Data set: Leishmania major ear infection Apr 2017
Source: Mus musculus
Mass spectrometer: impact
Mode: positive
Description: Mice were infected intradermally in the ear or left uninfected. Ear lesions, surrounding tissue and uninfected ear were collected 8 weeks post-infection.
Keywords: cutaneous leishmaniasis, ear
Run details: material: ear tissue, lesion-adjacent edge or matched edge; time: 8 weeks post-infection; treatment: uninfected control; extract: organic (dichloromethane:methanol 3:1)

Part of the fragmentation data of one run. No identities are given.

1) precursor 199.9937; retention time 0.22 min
84.967/296
89.944/116
90.954/302
106.997/113
114.977/250
125.009/278
131.983/119
135.952/165
140.951/134
158.972/437
170.971/104
174.988/312
175.975/360
176.985/999
187.189/113
188.979/211
194.994/302
199.997/153

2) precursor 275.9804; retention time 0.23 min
84.087/342
157.016/239
167.951/175
168.931/133
169.942/228
183.915/167
186.933/289
198.933/156
201.928/167
203.937/140
213.927/171
216.943/160
230.939/156
234.952/999
245.916/122
248.944/125
252.965/505
261.938/323

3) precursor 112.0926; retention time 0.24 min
83.067/113
95.066/999
112.093/112

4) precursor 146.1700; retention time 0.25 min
75.100/90
84.051/251
84.088/999
102.065/34
112.114/73
118.041/48
123.021/35
129.146/34
130.055/59
130.092/112
146.169/135

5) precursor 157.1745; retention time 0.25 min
82.061/124
83.023/55
83.068/508
83.092/61
84.087/370
91.010/51
93.052/226
97.976/75
106.998/95
107.986/53
110.078/999
111.082/60
116.980/50
125.009/85
140.148/528
142.988/56
143.991/55
157.173/792

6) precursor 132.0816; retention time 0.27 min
84.966/103
85.023/38
86.070/31
86.103/56
87.063/113
87.086/108
88.026/31
90.061/839
102.097/101
106.079/28
114.069/49
115.058/41
116.069/28
121.029/25
132.083/999

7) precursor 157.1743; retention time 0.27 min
82.023/46
82.060/226
83.068/365
84.089/195
84.966/47
85.081/47
93.051/201
95.067/191
96.072/64
99.953/57
105.008/93
110.078/999
111.077/96
123.022/46
128.089/52
140.150/440
141.061/57
157.176/432

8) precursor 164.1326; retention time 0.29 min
76.083/31
84.966/36
88.082/230
100.084/22
102.097/463
103.100/16
118.090/20
120.108/497
121.112/28
164.132/999

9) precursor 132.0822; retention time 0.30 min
86.104/999
87.062/61
87.107/70
90.062/654
132.082/559

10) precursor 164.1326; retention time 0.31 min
76.080/29
82.072/16
84.049/14
84.967/59
86.040/13
88.083/167
91.061/14
95.054/31
102.097/315
103.061/20
103.099/19
105.049/15
118.091/36
120.107/356
121.112/15
123.049/38
164.133/999

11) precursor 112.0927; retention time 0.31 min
82.060/108
83.067/157
95.067/999
96.070/77
112.093/113

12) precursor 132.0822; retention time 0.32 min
84.052/37
84.967/152
85.051/59
85.969/40
86.104/999
87.062/59
87.088/34
87.105/59
90.062/705
102.096/77
114.073/78
132.082/700

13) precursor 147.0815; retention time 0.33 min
84.051/999
84.088/365
84.967/46
85.036/30
85.055/70
85.094/32
112.117/33
130.055/156
130.095/65
131.058/33

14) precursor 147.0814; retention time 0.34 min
84.052/999
84.088/423
84.966/72
85.036/35
86.068/34
102.096/33
119.035/48
130.055/157

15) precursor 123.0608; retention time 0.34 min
77.044/23
78.043/53
79.061/21
80.057/706
81.062/36
95.054/38
96.051/261
123.061/999

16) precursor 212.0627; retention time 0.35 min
78.053/65
84.967/351
95.055/46
100.082/999
101.086/103
102.977/76
103.068/68
131.934/59
136.945/69
140.005/46
152.938/47
154.025/89
154.944/72
158.014/99
174.989/55
194.054/78
195.062/109
212.061/424

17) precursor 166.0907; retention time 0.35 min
79.061/35
84.966/151
91.060/59
93.077/75
95.057/64
102.977/59
103.061/350
104.063/41
105.050/66
120.087/999
121.089/71

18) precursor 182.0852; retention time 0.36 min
84.969/270
91.060/999
95.055/402
97.977/230
104.000/116
105.050/142
113.969/140
118.072/104
119.054/437
120.057/86
123.049/205
125.005/78
131.984/95
134.946/99
136.082/671
136.937/116
147.049/217
165.060/92

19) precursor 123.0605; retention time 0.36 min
77.006/32
77.027/29
77.057/55
78.037/118
80.057/882
81.059/63
94.059/39
96.051/151
100.029/33
105.049/66
106.035/55
123.060/999

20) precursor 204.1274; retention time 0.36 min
84.034/81
84.088/201
84.965/418
85.035/999
88.049/81
95.024/93
95.070/74
98.077/74
102.977/93
119.090/74
126.060/91
156.980/86
173.004/148
174.989/165
176.014/84
176.984/96
179.002/112
204.128/217

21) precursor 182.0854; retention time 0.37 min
79.006/97
83.057/97
84.053/88
84.967/449
91.060/999
92.064/121
95.055/534
97.014/133
97.975/234
105.052/210
108.963/85
111.029/139
113.969/218
119.055/498
123.049/578
131.980/98
136.082/850
165.057/141

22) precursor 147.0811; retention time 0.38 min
78.991/31
84.022/34
84.051/999
84.088/367
85.032/79
87.051/68
88.958/70
97.010/34
98.001/33
102.059/56
102.974/42
105.010/38
118.036/36
119.925/47
125.987/49
128.986/37
130.057/192
140.153/43

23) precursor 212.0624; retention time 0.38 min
83.014/70
84.967/344
100.081/999
101.085/76
102.975/64
113.087/74
121.049/70
124.977/69
133.985/60
134.994/72
153.934/57
155.980/64
160.992/57
186.981/57
190.978/69
195.061/81
198.965/57
212.063/445

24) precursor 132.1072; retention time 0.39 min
74.943/30
84.967/380
85.055/114
86.103/999
87.062/77
87.088/36
87.107/82
90.062/230
93.027/31
94.997/33
102.976/30
103.062/43
104.001/83
115.053/51

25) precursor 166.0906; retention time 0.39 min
79.061/94
84.966/271
91.060/45
93.076/70
95.058/34
102.977/32
103.060/446
111.030/46
119.078/39
120.086/999
121.091/73

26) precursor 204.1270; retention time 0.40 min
74.945/124
80.052/118
84.966/315
85.034/999
86.069/118
100.082/180
104.961/159
113.026/128
116.968/131
118.946/176
173.008/159
173.933/118
174.986/366
176.983/398
181.985/149
184.972/162
189.004/187
204.127/118

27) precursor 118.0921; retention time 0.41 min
74.982/33
76.986/62
78.993/35
84.087/23
84.967/313
86.996/48
91.060/174
94.997/137
97.002/61
102.099/27
102.977/77
103.057/171
104.002/570
105.010/31
105.041/54
114.004/44
115.011/30
118.092/999

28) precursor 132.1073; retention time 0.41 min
84.051/40
84.967/286
85.054/106
85.991/31
86.103/999
87.064/43
87.095/33
90.062/98
102.102/33
102.976/66
120.986/50
132.108/62

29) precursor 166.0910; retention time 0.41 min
79.061/35
84.966/303
93.076/49
95.055/49
100.085/51
103.060/301
107.057/50
120.086/999
121.012/35
121.091/135
124.056/34

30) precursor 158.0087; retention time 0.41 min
79.002/129
84.054/114
84.968/291
85.071/60
88.005/60
94.998/119
97.009/123
106.996/104
108.959/58
113.969/75
124.983/121
125.010/110
133.984/416
134.946/84
140.151/63
142.990/999
143.986/132
151.993/99

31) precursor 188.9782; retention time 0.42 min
77.048/174
79.008/160
84.050/999
84.966/655
97.975/183
102.975/394
106.997/312
116.928/147
120.994/225
125.995/147
130.057/527
140.986/183
156.979/174
158.012/165
158.982/192
172.963/165
174.975/293
176.989/302

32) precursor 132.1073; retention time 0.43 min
84.054/55
84.967/559
85.055/107
86.104/999
87.063/32
87.107/54
90.060/149
97.003/36
120.986/74

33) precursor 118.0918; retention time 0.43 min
78.981/116
84.961/180
86.999/69
90.909/77
94.996/446
97.004/210
102.976/81
103.059/356
104.000/583
104.038/64
104.999/154
108.965/146
113.005/129
118.092/999

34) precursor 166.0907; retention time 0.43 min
79.062/33
84.967/234
91.062/49
93.069/35
102.977/127
103.060/406
120.086/999
120.986/56
121.092/76
143.990/55
166.092/34

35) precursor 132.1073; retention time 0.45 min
84.051/72
84.967/505
85.054/62
86.104/999
87.001/31
87.106/46
90.060/52
99.011/37
99.988/32
108.918/40
113.008/39
122.030/33

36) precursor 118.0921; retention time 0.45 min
76.990/85
78.994/38
84.969/49
85.970/66
87.000/52
89.942/55
92.032/110
97.002/145
101.933/77
103.042/58
103.879/91
104.002/999
113.006/93
115.010/91
118.092/947

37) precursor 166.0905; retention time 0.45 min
79.061/47
84.967/296
102.978/34
103.060/255
120.087/999
121.089/73
131.055/33
143.987/69

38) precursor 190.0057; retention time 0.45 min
79.005/190
84.050/238
84.966/999
97.015/214
102.975/290
118.950/194
122.964/198
123.972/143
125.107/139
130.060/317
152.959/155
158.984/246
160.994/254
170.967/198
172.958/258
173.002/147
174.975/642
176.990/210

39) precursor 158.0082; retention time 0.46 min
79.003/62
84.051/68
84.968/119
97.000/122
97.012/83
97.977/71
104.000/126
106.996/129
113.973/48
115.975/65
124.977/84
125.007/96
133.983/635
134.984/105
135.985/51
136.957/58
142.990/999
152.958/140

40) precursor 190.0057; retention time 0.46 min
84.966/999
90.951/140
102.975/227
106.999/126
111.029/227
114.022/126
120.087/126
125.006/134
128.948/129
130.053/168
134.949/185
140.968/252
158.982/367
160.992/151
172.993/157
174.977/473
175.969/145
176.986/204

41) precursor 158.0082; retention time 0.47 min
79.004/145
79.026/53
84.966/50
90.953/72
95.003/57
97.014/219
102.977/60
104.004/140
115.007/57
118.948/51
124.978/138
125.006/78
133.987/292
134.982/126
135.982/74
142.990/999
143.990/173
152.956/63

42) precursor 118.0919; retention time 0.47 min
74.984/96
84.965/76
86.996/112
91.061/68
94.999/192
95.094/76
97.009/164
100.948/76
101.023/96
103.060/168
104.002/999
108.958/116
110.982/60
113.006/104
118.092/144

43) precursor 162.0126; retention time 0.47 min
84.051/436
84.088/160
84.967/520
85.992/305
88.084/178
93.027/160
94.968/145
94.996/164
101.954/155
104.002/263
115.990/178
118.094/253
119.976/160
130.058/202
134.984/394
142.989/999
143.988/277
152.958/249

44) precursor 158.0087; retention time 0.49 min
78.994/74
79.004/112
84.050/67
84.969/136
89.967/57
97.013/142
102.976/60
103.994/98
116.983/57
120.988/70
124.976/156
125.007/124
133.984/481
134.950/75
134.986/83
142.990/999
144.981/66
152.958/139

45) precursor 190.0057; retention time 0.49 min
84.052/425
84.967/999
85.055/104
86.101/117
95.000/104
102.976/331
105.983/104
120.963/126
122.000/133
122.972/175
124.970/188
130.054/152
140.010/133
140.971/143
158.986/321
159.986/143
174.985/571
176.983/253

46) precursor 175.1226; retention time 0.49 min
84.966/999
86.010/131
86.961/168
88.959/197
100.083/188
116.073/213
117.007/135
119.008/135
123.025/139
125.971/139
134.946/635
138.946/164
138.966/201
140.010/139
143.987/168
146.047/143
156.980/307
170.965/381

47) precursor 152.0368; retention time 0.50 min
74.985/130
77.062/119
82.020/160
87.000/198
92.903/104
97.014/574
99.001/104
106.999/153
108.969/108
110.040/675
110.987/142
116.939/261
124.978/116
126.058/116
134.949/999
135.042/142
136.017/112
142.990/205

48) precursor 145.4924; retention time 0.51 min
84.050/554
84.093/87
84.967/352
87.052/56
91.061/77
92.042/72
97.969/80
99.051/56
104.000/61
104.967/66
108.962/66
111.966/72
115.980/143
124.984/127
125.973/90
133.984/445
137.985/87
142.989/999

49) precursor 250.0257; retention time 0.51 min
84.051/107
84.967/562
95.051/84
102.965/79
131.978/82
136.939/151
158.016/107
184.949/87
190.040/82
190.973/164
198.941/110
212.922/138
216.943/115
218.959/135
220.950/125
230.933/192
234.956/999
236.963/146

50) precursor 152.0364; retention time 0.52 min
74.939/152
79.004/267
81.011/178
84.051/318
86.958/195
87.002/279
96.997/245
97.010/169
104.000/144
105.011/288
106.972/203
110.040/673
116.936/411
128.024/169
133.986/190
134.946/999
134.983/148
146.997/169

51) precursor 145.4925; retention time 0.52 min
84.050/484
84.092/102
84.968/761
88.032/90
94.038/96
95.038/102
97.008/253
97.965/93
102.973/96
106.972/283
107.055/90
115.975/280
124.981/184
128.964/99
133.985/858
134.946/171
142.990/999
143.971/102

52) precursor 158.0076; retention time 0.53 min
79.005/70
84.967/66
90.955/56
94.997/42
97.012/173
97.968/129
104.002/230
106.996/153
113.968/55
115.975/92
124.980/134
125.009/65
133.984/453
134.948/92
136.957/50
142.990/999
143.988/94
152.957/45

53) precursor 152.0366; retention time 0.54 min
76.988/228
82.021/503
84.052/375
85.054/215
86.997/329
88.001/181
97.000/422
97.012/335
105.006/617
106.996/329
110.040/429
125.008/215
128.023/241
128.994/201
131.003/215
134.946/999
135.941/194
142.996/382

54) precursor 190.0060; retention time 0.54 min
84.051/242
84.966/999
97.996/85
102.976/225
125.992/164
130.060/93
137.976/91
140.969/280
158.982/318
160.948/85
160.987/140
165.065/117
170.969/199
172.995/108
174.979/339
176.988/108
179.003/102
186.967/85

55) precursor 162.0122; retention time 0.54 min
84.024/85
84.051/241
84.965/302
88.082/90
90.954/132
94.998/196
97.010/101
101.025/109
102.977/138
104.001/125
106.967/98
115.959/87
120.985/135
124.979/127
133.986/437
134.949/132
142.988/999
152.955/193

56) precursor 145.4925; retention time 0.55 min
84.051/307
84.967/254
86.067/63
91.060/53
97.000/85
100.001/67
102.972/90
104.003/191
106.965/61
115.973/73
116.972/55
120.989/55
124.980/166
126.021/67
133.985/697
134.979/104
142.990/999
143.989/116

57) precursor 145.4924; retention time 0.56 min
77.025/47
82.072/58
84.052/97
84.967/208
90.956/69
95.013/53
97.002/153
98.028/45
103.011/56
106.967/50
110.982/44
115.975/103
116.935/69
124.981/52
133.985/322
134.023/50
142.966/89
142.989/999

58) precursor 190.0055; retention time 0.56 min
84.051/246
84.966/999
85.972/100
102.974/255
106.998/196
116.986/111
120.972/132
124.963/108
134.945/126
140.968/193
152.960/173
158.980/270
160.988/176
168.930/108
170.964/173
172.960/97
174.976/270
176.984/237

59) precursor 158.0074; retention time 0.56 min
84.966/48
97.014/63
104.001/71
106.968/34
115.973/86
116.936/46
124.979/258
133.985/491
134.946/44
142.990/999
143.989/69
151.995/76

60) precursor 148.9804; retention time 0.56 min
78.986/59
80.064/57
84.053/187
84.967/999
97.004/79
99.013/142
102.976/185
104.000/68
105.007/76
106.997/159
111.032/74
122.021/93
132.005/70
133.983/98
134.950/87
135.000/57
136.022/68
142.992/70

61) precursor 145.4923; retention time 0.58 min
84.052/346
84.966/313
86.971/98
100.029/161
104.004/171
109.036/101
115.057/93
115.976/76
124.982/191
126.977/103
130.044/76
133.985/999
134.132/90
134.947/139
134.987/93
135.987/133
142.970/112
142.989/846

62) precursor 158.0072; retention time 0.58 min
78.993/112
79.003/117
84.967/130
94.997/66
97.016/201
104.003/317
106.996/70
115.974/150
124.978/165
125.007/147
126.016/87
128.953/55
133.984/907
134.945/117
134.987/147
142.947/61
142.989/999
152.957/120

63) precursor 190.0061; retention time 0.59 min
84.967/999
102.976/158
104.002/70
105.040/70
106.966/82
116.942/67
121.969/76
125.009/157
125.989/98
130.054/73
134.949/166
140.966/67
152.961/158
156.975/78
158.983/220
174.980/208
176.984/77
178.990/67

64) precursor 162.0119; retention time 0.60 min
78.992/132
84.052/110
84.965/261
94.996/125
95.057/93
102.083/93
104.999/88
115.977/105
119.973/81
121.034/85
126.023/130
133.985/581
134.950/181
142.966/117
142.989/999
145.954/83
147.005/83
152.954/105

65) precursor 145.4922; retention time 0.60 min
84.050/128
84.968/97
85.095/36
97.003/88
98.107/38
102.098/39
104.005/38
105.999/34
123.971/36
124.979/41
128.862/45
128.956/39
133.984/453
134.981/36
138.998/55
142.964/43
142.990/999
143.988/130

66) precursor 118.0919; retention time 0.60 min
76.033/45
78.995/57
93.072/30
94.998/347
96.986/56
97.001/185
103.063/99
104.003/999
105.054/94
106.047/45
113.008/45
118.091/367

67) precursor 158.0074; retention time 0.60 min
79.005/142
84.966/67
94.997/89
97.014/149
97.094/42
102.982/47
104.002/198
106.998/47
113.967/67
115.975/87
124.980/217
125.009/61
133.985/776
134.154/52
134.169/40
134.982/74
142.990/999
143.986/56

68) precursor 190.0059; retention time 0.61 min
84.967/999
97.001/169
107.003/143
111.027/184
112.955/161
120.982/128
121.975/105
122.024/105
122.963/105
123.850/98
125.993/98
145.837/120
148.000/105
152.958/98
156.964/109
158.989/139
172.991/98
174.983/447

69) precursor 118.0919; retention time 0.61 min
88.030/65
91.061/35
94.997/233
95.049/34
97.002/87
103.061/108
104.002/999
105.050/31
110.138/45
112.999/44
115.014/32
118.090/123

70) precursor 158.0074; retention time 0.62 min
79.005/64
84.965/54
90.952/50
94.999/89
97.016/126
104.001/95
106.997/103
113.006/54
115.975/116
124.980/191
125.007/97
128.954/39
133.984/414
134.948/85
134.988/54
142.989/999
143.989/116
152.955/43

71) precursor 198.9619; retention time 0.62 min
84.969/102
90.957/124
108.965/110
116.979/124
120.959/146
123.005/102
134.951/176
139.054/124
148.986/124
152.953/252
156.973/183
158.976/157
158.996/128
170.966/300
174.979/999
176.983/373
188.976/132
194.997/157

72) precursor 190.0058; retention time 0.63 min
79.002/74
84.967/999
88.960/75
97.014/97
102.976/269
106.961/57
125.007/59
134.946/55
138.999/58
140.973/92
142.981/66
158.984/75
160.998/51
170.965/66
174.977/94
176.982/109
179.003/48
186.942/50

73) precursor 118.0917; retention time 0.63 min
76.984/63
78.993/144
83.942/98
85.991/148
91.059/55
94.998/547
95.055/50
95.105/76
95.994/74
96.985/76
97.002/203
103.059/87
104.002/999
105.000/59
105.052/61
113.006/179
118.092/144

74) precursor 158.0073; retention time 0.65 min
79.003/50
97.012/102
97.974/36
104.001/109
106.996/34
124.980/134
125.006/44
133.985/433
142.990/999
143.988/101
